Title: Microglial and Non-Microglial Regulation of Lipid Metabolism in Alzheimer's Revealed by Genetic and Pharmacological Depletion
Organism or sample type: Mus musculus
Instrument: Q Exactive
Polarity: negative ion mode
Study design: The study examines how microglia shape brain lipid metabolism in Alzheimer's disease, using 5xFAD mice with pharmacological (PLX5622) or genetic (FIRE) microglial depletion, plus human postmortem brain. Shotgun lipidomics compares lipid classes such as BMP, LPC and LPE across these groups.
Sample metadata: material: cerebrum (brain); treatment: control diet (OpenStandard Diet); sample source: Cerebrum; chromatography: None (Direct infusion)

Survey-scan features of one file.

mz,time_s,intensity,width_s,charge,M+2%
774.526,233,2.0e4,6,-,-
721.519,233,2.0e4,4,-,-
854.930,233,2.0e4,3,-,-
815.561,233,1.9e4,5,-,-
635.447,233,1.8e4,10,-,-
712.369,233,1.8e4,2,-,-
893.930,233,1.7e4,7,-,-
595.913,233,1.7e4,6,-,-
809.429,234,4.4e4,5,-,-
942.419,234,4.2e4,9,-,-
806.931,234,4.1e4,3,-,-
772.984,234,3.3e4,8,-,-
768.954,234,3.0e4,4,-,-
890.950,234,2.5e4,5,-,-
725.438,234,2.1e4,2,-,-
844.603,234,1.8e4,3,-,-
739.001,236,4.9e4,2,-,-
751.000,236,3.4e4,2,-,-
982.864,236,1.9e4,5,-,-
770.504,236,1.9e4,3,-,-
834.562,236,1.9e4,8,-,-
640.344,236,1.6e4,2,-,-
659.383,236,1.5e4,3,-,-
